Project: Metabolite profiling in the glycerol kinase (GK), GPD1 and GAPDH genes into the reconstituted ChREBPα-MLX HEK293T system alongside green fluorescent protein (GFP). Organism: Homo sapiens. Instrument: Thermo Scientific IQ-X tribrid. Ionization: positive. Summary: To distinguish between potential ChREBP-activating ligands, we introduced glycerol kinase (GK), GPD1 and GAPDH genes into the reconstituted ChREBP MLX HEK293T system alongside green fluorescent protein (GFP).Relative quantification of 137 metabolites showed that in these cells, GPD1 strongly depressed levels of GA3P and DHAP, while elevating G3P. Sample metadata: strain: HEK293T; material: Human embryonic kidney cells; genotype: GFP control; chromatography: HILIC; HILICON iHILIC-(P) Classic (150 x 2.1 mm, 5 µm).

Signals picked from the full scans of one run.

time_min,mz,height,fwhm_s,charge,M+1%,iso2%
6.97,620.125,1.3e6,7,1,20,25
6.97,120.069,1.3e6,9,-,-,-
6.97,745.140,1.1e6,7,1,21,24
6.99,74.060,1.7e7,7,1,3,-
7.02,120.066,1.1e8,10,1,0,1
7.02,102.055,2.8e7,10,1,0,-
7.02,121.069,5.8e6,10,1,12,1
7.02,103.058,1.3e6,10,1,8,-
7.02,84.044,9.8e5,9,-,-,-
7.04,74.060,1.4e7,6,1,4,-
7.07,188.103,1.1e7,9,1,8,2
7.07,212.095,6.4e6,27,-,-,-
7.07,385.130,3.3e6,7,1,15,4
7.07,252.108,1.4e6,7,1,11,-
7.07,265.031,8.2e5,9,1,10,7
7.07,146.081,7.4e5,12,1,7,-
7.07,233.113,7.3e5,7,1,9,-
7.09,318.130,1.8e6,9,1,12,-
7.12,228.100,1.5e7,21,1,8,-
7.12,343.235,3.1e6,9,1,19,2
7.12,172.121,1.3e6,8,2,15,-
7.12,250.051,9.7e5,9,1,7,7
7.14,432.246,9.2e5,8,1,20,-
7.17,309.130,1.3e7,9,1,12,2
7.17,347.086,1.9e6,8,1,14,8
7.17,250.086,1.4e6,9,1,8,5
7.17,272.080,1.3e6,8,1,9,4
7.17,331.112,9.4e5,8,1,13,-
7.17,321.123,8.6e5,14,1,13,4
7.19,147.077,1.0e6,11,1,5,-
7.19,208.014,7.7e5,8,-,-,-
7.22,339.109,2.8e6,8,1,8,-
7.22,86.060,1.8e6,9,1,4,-
7.22,72.081,1.2e6,9,-,-,-
7.24,156.077,3.6e7,5,-,-,-
7.24,132.066,3.4e7,9,1,5,1
7.27,170.058,3.0e7,9,1,5,1
7.27,238.092,1.5e6,10,-,-,-
7.27,258.091,8.6e5,6,-,-,-
7.29,156.077,1.6e8,4,1,6,-
7.29,288.075,1.5e7,6,1,9,4
7.29,110.071,8.0e6,6,1,6,-
7.29,325.128,3.3e6,7,-,-,-
7.29,138.066,2.8e6,6,-,-,-
7.29,114.066,2.6e6,16,-,-,-
7.29,118.086,2.5e6,18,-,-,-
7.29,157.074,1.5e6,6,-,-,-
7.29,251.124,1.3e6,7,-,-,-
7.29,162.113,1.3e6,9,-,-,-
7.29,102.128,1.2e6,13,-,-,-
7.29,270.064,1.2e6,6,-,-,-
7.29,251.070,1.0e6,6,-,-,-
7.29,111.055,8.1e5,6,-,-,-
7.32,90.055,8.7e7,7,1,3,-
7.32,132.071,2.9e6,9,-,-,-
7.32,301.127,2.3e6,6,-,-,-
7.32,247.140,2.1e6,6,-,-,-
7.32,377.123,8.1e5,6,-,-,-
7.32,287.146,7.4e5,6,-,-,-
7.37,666.133,4.2e6,10,1,25,8
7.39,132.077,4.0e8,12,1,0,1
7.39,263.146,2.4e7,9,1,9,1
7.39,133.080,2.0e7,12,1,1,1
7.39,133.074,4.5e6,13,1,4,-
7.39,525.286,1.2e6,6,-,-,-
7.39,170.033,8.4e5,7,-,-,-
7.42,651.319,8.5e5,6,-,-,-
7.44,90.055,2.4e7,7,-,-,-
7.44,389.180,1.2e7,7,1,13,2
7.44,515.214,4.5e6,7,1,20,-
7.44,104.107,2.2e6,6,1,6,-
7.44,296.066,9.0e5,10,-,-,-
7.44,280.092,8.1e5,9,-,-,-
7.46,258.110,1.6e8,10,1,9,1
7.46,110.027,1.5e7,9,1,2,5
7.46,92.017,1.2e6,6,-,-,-
7.49,348.071,2.7e6,10,1,12,-
7.51,362.085,1.1e6,12,1,11,-
7.51,284.107,8.4e5,12,-,-,-
7.54,129.066,6.8e7,6,1,5,-
7.54,83.060,3.7e6,6,-,-,-
7.54,102.055,2.7e6,4,-,-,-
7.56,308.092,1.7e8,9,1,10,4
7.56,615.176,5.4e6,9,1,25,8
7.56,179.049,3.0e6,9,-,-,-
7.56,330.074,2.8e6,7,1,11,-
7.56,77.022,7.4e5,9,-,-,-
7.58,133.061,7.5e6,10,1,4,-
7.58,346.048,2.8e6,10,1,7,-
7.58,114.066,2.8e6,17,1,9,-
7.58,147.069,2.3e6,11,-,-,-
7.61,147.085,1.6e6,9,-,-,-
7.61,130.045,1.4e6,7,-,-,-
7.61,130.057,9.4e5,9,-,-,-
7.61,148.054,9.2e5,12,-,-,-
7.61,233.077,7.8e5,7,-,-,-
7.63,101.071,8.2e6,9,1,4,-
7.66,147.077,5.5e8,9,1,5,1
7.66,130.050,2.7e8,9,1,5,1
7.66,148.061,2.1e8,9,1,6,1
7.66,84.044,3.0e7,9,1,4,-
7.66,102.055,1.2e7,9,1,4,-
7.66,321.123,1.6e6,7,-,-,-
7.66,131.047,1.3e6,9,-,-,-
7.66,375.199,8.0e5,9,-,-,-
7.68,194.048,4.9e6,6,-,-,-
7.68,114.066,3.6e6,13,-,-,-
7.68,236.150,1.4e6,7,2,16,-
7.68,263.088,1.2e6,6,-,-,-
7.68,304.114,1.1e6,6,-,-,-
7.68,177.022,8.7e5,7,-,-,-
7.68,132.102,7.3e5,16,-,-,-
7.70,664.117,4.7e7,6,1,25,6
7.70,118.086,1.5e6,19,-,-,-
7.70,170.058,1.1e6,15,-,-,-
7.70,73.790,9.8e5,9,-,-,-
7.70,73.792,8.1e5,4,-,-,-
7.73,146.093,6.6e6,6,1,5,-
7.73,123.055,6.2e6,15,1,7,-
7.73,171.113,8.0e5,20,-,-,-
7.75,162.113,4.1e6,10,-,-,-
7.75,126.022,7.3e5,7,-,-,-
7.78,90.055,2.2e7,12,1,5,1
7.83,90.055,2.9e7,9,1,4,-
7.83,134.045,5.4e6,7,1,5,-
7.83,104.072,9.5e5,10,1,10,9
7.85,87.044,2.2e7,9,1,5,-
7.85,86.060,1.1e7,7,1,5,-
7.85,117.066,2.2e6,9,1,5,-
7.85,106.050,2.1e6,4,1,7,-
7.85,129.066,9.0e5,12,-,-,-
7.88,104.071,8.2e7,7,1,5,-
7.88,87.044,2.4e7,7,1,5,-
7.88,162.076,3.8e6,7,1,7,-
7.88,274.069,1.2e6,7,-,-,-
7.90,228.100,1.4e7,9,1,8,1
7.90,86.060,1.4e7,7,1,4,-
7.90,212.096,6.9e6,9,1,7,4
7.90,245.114,6.3e6,7,1,11,-
7.90,76.039,4.5e6,7,1,2,-
7.90,323.146,1.7e6,7,1,13,-
7.90,285.120,1.1e6,6,-,-,-
7.90,310.114,7.5e5,7,-,-,-
7.92,156.042,4.9e6,7,1,3,-
7.92,768.123,1.3e6,9,1,32,10
7.92,266.124,9.4e5,6,-,-,-
7.95,118.086,3.1e6,7,1,5,-
7.97,339.109,2.7e6,7,1,9,-
8.00,262.051,3.6e6,24,1,4,4
8.02,216.063,1.5e7,7,1,6,-
8.02,550.206,7.2e6,7,1,16,4
8.02,198.053,1.9e6,7,1,9,-
8.02,185.071,8.1e5,13,-,-,-
8.05,184.073,2.8e8,13,1,6,1
8.05,367.140,6.5e7,9,1,11,2
8.05,399.130,2.3e6,7,1,11,-
8.05,222.029,1.9e6,12,1,6,7
8.05,206.055,1.3e6,12,1,7,-
8.05,86.096,9.6e5,13,1,9,-
8.10,116.071,2.5e6,10,-,-,-
8.10,98.984,8.1e5,6,-,-,-
8.10,309.129,7.9e5,9,-,-,-
8.12,173.021,4.4e6,8,1,3,-
8.12,364.073,8.0e5,9,1,11,-
8.15,361.183,2.1e6,9,1,13,-
8.15,227.114,9.4e5,8,1,11,-
8.15,231.098,8.3e5,8,1,10,-
8.20,176.103,5.6e6,8,1,6,-
8.20,159.077,2.6e6,8,1,6,-
8.22,90.055,1.0e6,8,-,-,-
8.25,260.053,7.9e5,8,1,8,-
8.28,258.110,3.3e6,13,1,8,-
8.28,162.113,1.1e6,19,-,-,-
8.32,204.087,1.5e7,9,1,8,1
8.32,608.090,1.4e7,9,1,21,5
8.32,186.076,5.8e6,7,1,8,1
8.32,138.055,3.2e6,9,1,7,-
8.32,168.066,1.6e6,9,1,9,-
8.32,405.010,1.2e6,9,1,9,-
8.32,144.066,1.0e6,10,1,7,-
8.35,819.126,4.6e6,7,1,23,6
8.35,616.046,1.2e6,7,1,16,3
8.37,395.110,1.4e6,9,1,10,-
8.40,212.043,1.0e8,9,1,5,1
8.40,423.080,1.4e7,7,1,9,2
8.40,634.116,2.5e6,6,1,15,5
8.40,194.033,1.3e6,9,1,5,-
8.40,213.041,1.0e6,9,-,-,-
8.45,132.077,1.9e7,18,1,4,1
8.45,114.066,1.2e7,13,1,4,-
8.50,324.060,1.8e6,8,1,8,-
8.50,615.155,1.0e6,8,1,23,5
8.57,98.984,7.6e5,6,-,-,-
8.60,335.075,1.6e6,7,1,11,2
8.62,209.059,1.2e6,7,1,5,4
8.65,428.038,1.3e7,9,1,12,3
8.65,136.062,1.1e6,18,1,6,-
8.67,248.077,6.6e6,14,1,9,-
8.72,263.124,7.9e5,8,1,11,-
8.75,228.100,1.9e7,47,1,7,1
